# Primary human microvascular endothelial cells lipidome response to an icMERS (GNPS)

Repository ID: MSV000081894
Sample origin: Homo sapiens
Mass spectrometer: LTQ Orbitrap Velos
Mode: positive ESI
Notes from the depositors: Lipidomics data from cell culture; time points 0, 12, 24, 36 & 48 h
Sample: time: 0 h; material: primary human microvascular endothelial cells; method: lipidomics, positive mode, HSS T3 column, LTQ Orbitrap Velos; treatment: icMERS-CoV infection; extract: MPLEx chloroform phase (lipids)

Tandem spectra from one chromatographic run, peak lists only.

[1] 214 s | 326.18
309.1827 999
221.0977 295
133.0854 175
177.0921 49
89.0966 45

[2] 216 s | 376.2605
293.3549 999
359.3708 177
360.3318 34

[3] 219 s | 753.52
377.3248 999
376.3594 597
378.2856 588
736.4620 43
735.3674 28

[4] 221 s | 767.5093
392.2317 999
749.4406 139
750.4783 115
374.2820 106
376.2704 97
292.1769 36
308.1868 32
707.5089 21

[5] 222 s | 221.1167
221.1166 999
165.0540 123
193.1216 114
99.0435 111
149.0593 71
137.0594 53
203.1061 48
175.1111 34
179.1060 32
193.0854 31
151.1113 18
151.0746 16
163.1113 16
165.0906 14

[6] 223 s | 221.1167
203.0981 999
99.0417 919
165.0558 682
179.1079 237
193.1927 205
163.1024 167
149.1365 165
161.1607 135
133.1346 103
175.1634 91
151.1848 72
177.1884 64
135.1309 51
137.1382 47

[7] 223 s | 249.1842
249.1842 999
149.0593 291
135.0800 257
175.1113 221
151.0749 152
179.1062 129
149.0957 116
231.1736 108
193.1218 100
221.1504 71
175.0751 68
109.1007 67
189.0905 55
203.1060 54

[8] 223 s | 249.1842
231.1575 999
149.0832 335
175.1112 250
127.0892 178
135.0670 169
221.1447 157
179.1463 152
193.1358 138
203.1453 134
189.1253 101
109.0992 68
191.1718 67
163.1396 63
151.0352 39

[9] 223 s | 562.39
187.1324 999
171.1581 660
376.2466 610
545.3454 116
392.2462 46
544.3210 33
553.9293 26
154.1648 22
376.8914 20

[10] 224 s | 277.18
277.1798 999
221.1165 860
165.0540 130
235.1685 68
149.0592 55
193.1217 40
249.1452 32
109.1007 24
183.1160 23
201.1267 21
159.1163 20
217.1580 19
259.1671 18

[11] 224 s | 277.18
221.1180 999
259.1566 451
235.1446 105
203.0615 96
249.1424 78
219.1542 48
149.0676 47
165.0176 47
217.1694 41
231.1187 40
193.0771 40
161.1429 31
260.2162 30
241.2193 25

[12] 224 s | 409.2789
392.2614 999
391.2893 621
293.2600 234
349.3357 125
309.2748 92
351.3050 87
292.2304 82
333.2580 76
171.1705 52
255.1584 48
363.2744 48
335.2807 45
308.2595 41
373.2473 40

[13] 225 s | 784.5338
767.5554 999
766.6378 89
755.0224 58
724.5789 43
749.5256 33
184.1430 24
599.6214 23
768.5554 22
398.3162 22

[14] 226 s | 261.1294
243.1467 999
215.1095 406
203.1616 226
205.1816 209
219.1480 205
149.1600 200
233.1841 196
201.1427 174
217.1380 160
139.0580 116
244.0914 105
187.1631 83
163.0927 81
191.1775 74

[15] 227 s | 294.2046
277.1507 999
221.1236 758
276.3295 152
238.1829 45
210.1318 36
236.2294 23

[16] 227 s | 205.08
149.0991 999
163.1003 647
135.0787 372
177.1247 302
161.1782 149
147.0906 132
159.1752 98
133.1072 42
151.1851 34
131.0848 34
169.1934 32
174.9996 28

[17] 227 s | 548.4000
171.1486 999
172.1521 647
377.2619 188
173.1640 162
376.2579 109
156.1379 49
173.1278 29

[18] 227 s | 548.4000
171.1453 999
172.1650 801
173.1572 579
377.3263 369
531.3951 317
376.2716 213
530.5497 52
393.3253 41
156.1379 24
313.1382 22

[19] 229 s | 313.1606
313.1609 999
181.0830 390
183.0622 201
195.0987 89
255.1194 73
123.0412 64
138.0647 60
197.0780 33
137.0569 27
239.1246 27
283.1138 17
201.0357 16
257.0985 13
253.1398 12

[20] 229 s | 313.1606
181.0897 999
255.1135 592
195.1027 555
183.0897 324
257.0908 209
137.0312 198
295.1310 196
123.0560 176
239.2032 169
253.2018 151
197.0817 151
281.2482 98
231.1285 83
138.0697 82

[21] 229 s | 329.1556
255.1467 999
197.1299 533
183.0871 263
137.0465 227
269.1870 185
247.0394 179
195.1231 167
181.1082 131
123.0214 107
311.1923 93
253.0278 87
139.1519 83
239.1287 67
211.1794 53

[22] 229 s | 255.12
255.1194 999
181.0830 590
123.0411 182
104.9917 54
137.0569 45
237.1839 38
138.0644 37
197.1142 30
197.0778 28
195.1374 28
223.0940 24
183.0626 21
209.1896 14
139.0726 13

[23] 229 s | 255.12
181.0843 999
237.1969 641
123.0230 541
137.0572 371
195.1140 222
197.1265 137
219.1393 91
209.1369 81
138.0746 76
223.1186 70
186.9725 68
183.1332 62
172.9805 59
167.1812 40

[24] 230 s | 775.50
399.2433 999
398.2400 606
400.2459 588

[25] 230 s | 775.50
399.2505 999
398.2950 601
400.1890 571

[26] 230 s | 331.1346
313.1571 999
248.9666 992
271.2203 660
252.8689 344
256.1955 292
257.1633 291
275.1331 268
255.1328 232
246.9419 229
295.1898 191
303.2920 183
175.0449 181
197.1125 170
183.1295 169

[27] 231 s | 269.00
104.9917 999
186.9948 289
181.0831 41

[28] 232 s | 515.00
186.9948 999
268.9975 900
104.9917 256

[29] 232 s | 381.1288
299.1165 999
321.2637 312
363.2657 188
193.1149 163
307.1095 124
249.2330 114
293.1740 109
323.2187 108
263.2115 107
251.1671 79
223.1169 72
237.1447 64
217.1257 62
209.0943 58

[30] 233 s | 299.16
217.0710 999
167.1520 602
281.1790 577
225.1510 466
239.1495 334
267.1898 332
211.1577 298
134.9212 190
183.0854 184
181.0526 172
243.1519 162
253.2379 131
271.1605 125
123.0956 112

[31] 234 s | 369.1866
309.2351 999
295.1587 771
237.1495 594
287.0030 482
197.1549 312
351.2235 278
181.0843 243
235.1507 228
251.1967 193
123.1243 188
177.1175 175
311.2790 172
221.1107 159
195.1388 155

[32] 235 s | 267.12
249.1489 999
197.1187 579
209.1172 552
193.0970 522
179.1072 402
153.1438 245
207.1316 212
221.1571 195
169.1177 189
231.1792 168
123.0809 153
235.1115 145
185.0370 97
137.0397 87

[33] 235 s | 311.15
251.1815 999
293.2280 800
181.0693 790
237.1056 728
241.1278 601
253.1312 459
123.0343 396
223.1623 289
193.1732 287
279.1762 237
195.1730 231
179.1785 206
137.0605 189
177.0910 164

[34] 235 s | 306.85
164.9198 999
306.8504 294
249.1813 22

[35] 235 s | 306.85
247.0724 999
289.2892 820
249.1272 776
193.1191 340
251.1472 291
261.2698 280
233.2268 277
219.1831 239
275.1914 232
225.0701 150
221.1643 132
263.1796 118
274.2795 115
290.1484 110

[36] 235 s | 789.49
398.2397 999
414.2350 574

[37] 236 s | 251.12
251.1240 999
193.0828 305
233.1155 89
149.0592 55
205.1212 55
123.0800 31
178.0851 29
233.1516 23
128.9531 17
163.1097 16
191.1427 15
123.1157 12
191.1059 12
195.1007 11

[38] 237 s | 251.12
233.1628 999
193.1328 255
209.1674 82
215.2448 66
195.2171 65
117.1556 53
175.1814 51
205.2310 50
129.0790 47
149.1613 42
234.1628 32
221.2218 29
167.1248 27
223.1993 27

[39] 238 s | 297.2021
227.1008 999
195.0947 174
279.2265 162
196.1032 57
179.1129 40
265.2287 36
181.1761 27
261.2394 24
183.1894 21

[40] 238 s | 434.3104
376.2581 999
158.1529 122
129.1322 111
162.8984 110
416.2911 106
170.8300 103
104.9033 103
227.0457 102
322.6848 96

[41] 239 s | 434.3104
416.2932 999
417.2730 855
376.3325 831
425.9863 436
389.2774 280
361.2238 224
334.8860 191
322.9854 184
325.0397 176
402.3277 161
360.1703 159
399.1673 154
375.3538 150
158.1512 147

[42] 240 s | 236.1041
219.0835 999
159.1254 326
218.1454 268
97.0675 160
113.0612 71
114.1076 55
221.1185 49
138.1631 45
178.2003 42
168.1168 37
179.1329 32
204.2156 29
167.1806 28
180.1488 26

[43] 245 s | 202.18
102.0957 999
185.1113 919
184.1811 256
146.1446 166
61.9870 100
170.1880 52
174.1941 48
155.1294 45
172.1521 34
142.1293 34
167.1805 33
114.1204 25

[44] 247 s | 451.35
378.3106 999
377.4095 523
376.2807 452
433.1852 347
392.3657 178
451.3439 155
434.2316 118
395.1598 75
379.2016 72
419.3533 63
375.2965 59
391.1316 58
442.4598 50
354.3701 41

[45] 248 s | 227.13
209.1502 999
169.1083 765
191.2026 322
210.1973 193
181.1461 163
163.2042 88
195.1557 88
153.1662 68
139.1810 60
155.1907 60
167.1285 59
199.1146 51
141.1700 35
135.1593 29

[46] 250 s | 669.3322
652.3767 999
295.3247 829
651.5747 350
339.9815 291
277.3171 86
660.8834 23
518.0421 22

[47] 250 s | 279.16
248.9734 999
149.0229 432
250.9526 261
221.1135 78
149.0591 66
260.9493 47
261.1469 36
137.0961 35
261.2209 23

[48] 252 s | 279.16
205.0543 999
149.0477 235
261.2774 171
221.1082 40
223.1516 34
203.1385 23

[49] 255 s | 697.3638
680.3006 999
340.0609 368
305.3421 230
679.2199 195
322.1226 36
610.8701 25
681.0363 23

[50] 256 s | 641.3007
624.3908 999
267.2539 590
623.6848 354
340.1022 300
622.8176 88
633.2690 71
249.2597 46
605.3281 36
551.9756 31
621.1807 23
137.1800 22

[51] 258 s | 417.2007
400.2321 999
399.1544 546
385.2190 162
305.1345 161
329.2301 134
371.9769 127
355.2267 111
389.0429 111
387.2759 111
408.3391 106
373.2284 84
262.1896 74
357.1890 68
209.2278 64

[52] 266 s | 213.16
138.1127 999
153.1374 208
195.1008 194
140.1268 48
196.1425 37
98.0989 33
155.1186 29
156.0684 27
139.1059 23
96.1222 21
167.2124 21
185.1063 20

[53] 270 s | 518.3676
143.0798 999
142.1468 155
501.3120 121
509.8286 89
500.3907 21
377.3242 20

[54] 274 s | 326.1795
309.0915 999
221.0552 344
133.0324 191
177.0929 51
89.0274 39
255.1281 31
309.7198 30

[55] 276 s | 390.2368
306.2213 999
307.1747 176
362.2731 50
223.1175 42
372.2665 28

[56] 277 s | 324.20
255.1666 999
306.2148 330
211.1644 205
307.2068 180
289.2399 146
209.1419 131
165.0991 121
152.1307 108
279.2397 92
240.1758 90
254.1699 80
253.1989 78
267.2161 74
193.1149 67

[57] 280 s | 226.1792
226.1796 999
208.1690 570
180.1742 491
163.1476 304
198.1846 205
181.1582 161
173.1320 74
209.1527 73
95.0850 64
121.1008 60
107.0851 41
97.1007 40
190.1586 33
114.0909 32

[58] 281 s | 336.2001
318.2855 999
319.3228 626
123.1368 444
291.2867 253
301.2357 228
115.1080 221
201.2192 138
97.1118 137
155.2028 123
140.1660 99
304.3193 96
215.2654 85
276.2342 85
300.3282 84

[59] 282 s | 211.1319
151.1113 999
211.1316 597
193.1217 439
147.1164 280
165.1269 161
175.1113 144
123.0800 138
109.1007 120
123.1163 103
153.0904 85
137.0957 73
127.0750 70
165.1633 70
119.0852 64

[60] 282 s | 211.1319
193.1480 999
147.1255 336
165.1703 190
175.0912 140
151.0792 118
169.1574 85
153.1105 70
123.1136 55
109.1179 45
137.1050 39
149.1248 33
127.1621 30
183.1512 26

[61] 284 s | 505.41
130.1631 999
376.3025 661
475.2495 183
476.1972 93
488.3032 72
433.2637 56
462.1832 39

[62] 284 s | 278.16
222.1199 999
260.1595 184
166.0584 180
221.1156 165
202.7955 134
121.0237 132
257.2154 131
107.9343 128
98.9869 123
134.1648 120

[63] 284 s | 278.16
260.1172 999
215.1013 979
261.2074 561
222.1328 431
243.0338 331
204.2039 286
220.2653 161
125.0866 127
221.1692 122
143.0157 97
187.2411 90
250.0992 78
169.1964 74
218.1532 68

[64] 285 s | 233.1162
205.1217 999
149.0593 780
233.1167 483
121.0279 30
215.1060 22
187.1112 20

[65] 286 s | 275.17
257.1504 999
258.1380 985
219.2268 711
58.9305 533
240.1630 184
215.1078 172
233.0931 158
153.1355 151
229.2065 136
247.2712 129
217.1083 114
149.1497 78
239.1756 77
191.1060 70

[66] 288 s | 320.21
303.1820 999
285.0244 446
302.1918 420
113.0436 275
185.0868 252
245.0840 193
127.0938 143
123.0740 130
267.1809 110
139.1291 108
227.1310 97
169.1441 94
235.1616 91
97.0714 87

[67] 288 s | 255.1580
195.1373 999
255.1568 121
193.1580 57
151.1476 50
139.0750 46
109.1007 46
191.1423 46
137.0956 37
149.1319 34
237.1475 32
167.1427 32
181.0835 29
199.0956 22
175.1475 21

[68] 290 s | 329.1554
255.1836 999
197.0945 362
183.0876 325
137.0373 289
311.2343 220
195.0739 174
252.9736 165
181.0887 145
123.0505 111
269.2133 89
251.0965 75
239.1391 65
138.0782 58
312.2874 54

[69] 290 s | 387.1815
105.0693 999
255.1194 135
331.1292 115
183.0621 104
195.0986 101
313.1609 85
181.0830 62
123.0412 28
137.0569 21

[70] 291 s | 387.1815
105.0705 999
281.1032 469
331.1075 441
255.1031 362
313.1743 323
195.0822 245
127.0124 166
183.0741 158
263.0883 140
369.2815 107
181.0999 95
265.1223 79
327.2102 76
137.0390 74

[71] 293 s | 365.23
347.2175 999
320.1856 685
348.3030 272
307.1437 270
305.2662 201
319.3329 143
295.1563 143
123.1558 107
231.1355 87
293.2198 71
335.3652 64
291.2159 64
281.1624 59
119.1510 58

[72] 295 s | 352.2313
289.1019 999
334.2000 775
113.0721 564
97.0971 339
101.0535 234
335.2972 195
111.1349 180
255.1178 174
99.1194 156
123.0688 151
278.2311 137
131.1441 117
171.1281 88
95.1066 79

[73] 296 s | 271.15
253.1583 999
113.0144 989
171.0632 567
197.1788 398
211.1271 393
139.1358 360
254.2852 295
235.1442 286
225.1536 225
137.0508 206
123.0713 190
169.0866 187
101.0934 154
213.1307 134

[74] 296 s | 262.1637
230.1169 999
202.1217 499
149.0596 379
216.1461 377
244.1413 351
217.1170 316
204.1003 187
244.1674 153
132.1011 153
161.0948 150
115.0747 133
122.9871 129
163.1335 104

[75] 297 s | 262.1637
217.1157 999
245.1336 943
227.1422 446
244.1737 437
97.0975 370
109.1137 260
111.0752 243
127.0646 123
139.1416 119
204.2159 108
216.2574 104
149.1250 103
115.1182 97
141.1560 86

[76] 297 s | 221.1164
221.1171 999
165.0543 437
99.0436 434
179.1063 360
203.1064 197
193.1219 195
137.0594 161
139.0724 132
175.1115 122
151.0727 92
149.0595 85
123.1166 78
163.1117 70
102.0909 70

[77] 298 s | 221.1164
99.0245 999
203.1265 798
165.0720 591
179.2154 144
163.0816 141
161.1689 117
193.1725 108
123.0908 106
175.0816 102
149.0660 56
133.1006 46
177.2091 46
125.1206 43
151.0850 42

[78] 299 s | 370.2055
353.2220 999
177.1225 190
265.1541 187
352.2812 179
221.1754 70
133.0982 70
89.1139 56
325.1378 36
354.1951 31
296.2875 26
310.2393 25
362.3413 22
309.2103 20

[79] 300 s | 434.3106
376.2583 999
434.3144 411
133.0855 115
122.0641 77
108.9452 54
275.3203 54
110.0825 54
155.0694 53
308.2261 51
94.8946 49
150.1656 49
274.8877 49

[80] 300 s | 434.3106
376.2633 999
425.9124 496
381.8775 310
389.2195 280
416.4018 239
337.8466 218
417.2529 182
371.2661 126
399.2835 117
249.8767 114
404.3787 58
415.3951 57
351.2254 56
332.2803 52

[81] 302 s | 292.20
275.1411 999
209.2271 940
274.1808 923
221.1786 669
210.1345 332
222.1940 220
247.2537 217
131.0532 190
257.2338 151
236.1827 147
235.1743 129
229.0965 125
115.0737 118
187.1551 83

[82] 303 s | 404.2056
91.0536 999
256.1228 584
255.1194 571
330.1595 539
147.0647 510
197.0779 423
123.0409 349
137.0568 257
181.0819 209
198.0810 194
197.1148 182
107.0483 180
183.0628 175
272.1175 165

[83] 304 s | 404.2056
359.1763 999
387.2286 771
341.1852 204
386.3576 139
330.2973 112
369.2174 71
376.2852 66
256.1450 61
253.1762 54
197.2130 45
123.1562 40
251.0883 40
385.7177 34
323.3277 32

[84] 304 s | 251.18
233.1339 999
117.0606 309
175.0867 307
123.0933 248
193.1333 203
209.1293 179
215.1726 134
191.1519 114
58.9665 111
205.1344 84
221.1857 80
161.1007 65
135.1697 58
187.1643 57

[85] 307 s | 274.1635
239.1270 999
193.1216 633
221.1165 566
211.1321 513
113.0591 408
257.1375 264
111.0798 244
218.1283 225
111.0436 155
169.1219 148
183.1373 111
274.1614 110
143.1062 109
101.0591 92

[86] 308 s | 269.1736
165.1632 999
209.1529 970
269.1726 905
163.1476 585
251.1634 564
109.1007 538
123.1164 467
153.0905 439
233.1527 422
205.1583 411
139.0750 323
95.0849 310
181.0853 298
137.0957 237

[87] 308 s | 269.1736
251.1466 999
233.1658 297
205.1373 139
223.1620 132
209.1382 115
181.1357 73
189.1877 60
207.1871 57
195.1215 51
163.1364 36
151.1130 35
123.0937 35
191.1521 35
137.0884 30

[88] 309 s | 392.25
308.1957 999
392.2527 530
374.2425 493
290.1827 34
307.1841 26
292.2014 24
207.1124 23

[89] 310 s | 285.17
267.1677 999
239.2352 535
221.1540 130
225.1218 117
197.1000 101
253.1532 94
249.2657 92
268.2097 91
167.0964 87
183.1052 84
211.1829 68
123.0604 54
229.1589 48
227.2120 46

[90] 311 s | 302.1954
275.1773 999
285.1501 161
267.1674 69
284.1736 67
218.1629 63
228.1152 49
239.1796 48
275.7972 30
257.1430 27

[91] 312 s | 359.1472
302.1850 999
91.0536 588
303.1883 548
105.0330 50
275.1780 29
